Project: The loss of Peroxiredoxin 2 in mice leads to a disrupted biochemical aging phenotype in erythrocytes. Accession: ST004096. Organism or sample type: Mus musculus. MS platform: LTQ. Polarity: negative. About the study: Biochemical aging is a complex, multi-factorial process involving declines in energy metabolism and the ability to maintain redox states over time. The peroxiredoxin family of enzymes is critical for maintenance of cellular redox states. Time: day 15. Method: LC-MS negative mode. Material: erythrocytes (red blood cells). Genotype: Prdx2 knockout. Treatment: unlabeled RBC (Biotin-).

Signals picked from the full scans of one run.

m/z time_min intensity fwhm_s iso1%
383.2 1.72 2.2e3 2 17
328.0 1.72 1.1e3 10 -
443.0 1.72 2.9e3 2 -
465.1 1.72 1.5e3 3 -
300.2 1.73 1.1e3 2 -
513.1 1.74 1.4e3 3 -
389.9 1.74 1.0e3 4 -
156.2 1.75 1.7e3 8 -
274.9 1.75 1.2e3 15 -
306.4 1.75 1.1e3 2 -
420.9 1.75 1.3e3 2 -
344.4 1.75 1.1e3 3 34
333.6 1.75 1.1e3 16 -
315.1 1.76 1.1e3 6 -
397.1 1.77 2.4e3 2 19
280.5 1.78 1.5e3 6 -
251.0 1.79 2.4e3 3 -
267.0 1.79 1.1e3 5 -
261.1 1.80 1.5e3 9 -
435.1 1.81 7.4e3 2 29
209.1 1.81 2.5e3 3 -
252.3 1.81 1.3e3 11 -
498.0 1.82 1.2e3 2 -
434.2 1.82 1.1e3 3 -
250.2 1.83 1.2e3 12 -
341.2 1.85 1.9e3 2 38
372.6 1.85 1.0e3 4 -
193.1 1.85 5.8e3 2 -
244.9 1.85 2.6e3 21 -
570.3 1.86 1.7e3 2 39
302.7 1.86 1.1e3 2 -
192.1 1.87 1.3e3 7 -
240.1 1.88 1.1e4 2 -
443.0 1.88 1.5e3 2 -
272.2 1.88 1.3e3 5 -
383.0 1.88 1.2e3 3 -
292.1 1.88 1.1e3 3 -
367.2 1.89 7.0e3 2 25
233.0 1.89 6.5e3 2 -
232.1 1.89 3.9e3 4 -
208.1 1.89 2.7e3 2 -
268.1 1.89 2.3e3 2 -
383.3 1.89 2.1e3 3 40
359.1 1.89 2.1e3 2 25
562.2 1.89 1.9e3 2 25
715.2 1.89 1.9e3 2 -
366.5 1.89 1.2e3 3 -
578.2 1.89 1.1e3 2 -
344.7 1.90 9.9e3 3 -
170.2 1.90 4.1e3 3 -
210.1 1.91 2.7e3 3 -
271.2 1.91 1.7e3 5 -
264.3 1.91 1.4e3 15 -
164.1 1.92 6.3e3 3 -
247.0 1.92 1.1e3 4 -
435.0 1.93 3.3e3 2 24
356.1 1.94 2.4e3 2 29
377.3 1.94 1.8e3 2 -
295.2 1.94 5.6e3 2 17
443.0 1.94 3.1e3 3 -
221.1 1.95 1.7e3 3 -
220.2 1.95 1.5e3 11 -
266.1 1.96 2.1e3 3 -
246.6 1.98 1.8e3 6 -
326.6 1.98 1.1e3 6 -
178.1 1.98 4.8e3 2 -
312.9 1.98 1.3e3 4 -
160.4 1.99 2.2e3 2 -
205.1 2.01 9.4e3 2 15
267.0 2.01 2.6e3 3 -
268.3 2.01 1.1e3 4 -
286.5 2.02 1.1e3 5 -
250.3 2.03 1.5e3 6 -
603.9 2.04 1.5e3 3 -
223.0 2.04 1.9e3 10 -
300.8 2.04 1.1e3 4 -
251.1 2.04 1.1e3 5 -
402.0 2.05 2.4e3 4 40
156.2 2.07 1.5e3 6 -
372.5 2.07 1.1e3 2 -
250.7 2.07 1.8e3 2 -
427.1 2.07 1.4e3 3 30
443.0 2.08 6.3e3 4 22
138.1 2.09 5.6e3 4 -
315.6 2.09 1.1e3 9 -
250.3 2.11 2.5e3 2 -
328.5 2.11 1.4e3 7 -
120.5 2.11 5.3e3 4 -
222.1 2.12 2.3e3 6 -
485.3 2.13 1.4e3 3 -
663.7 2.14 1.6e3 3 -
300.8 2.14 1.1e3 3 -
291.9 2.14 4.9e3 4 -
647.8 2.14 3.2e3 3 63
938.8 2.14 2.8e3 4 -
224.2 2.14 1.9e3 4 -
307.9 2.14 1.5e3 4 -
455.2 2.14 1.1e3 3 -
624.8 2.15 1.1e4 2 -
624.2 2.15 8.8e3 2 -
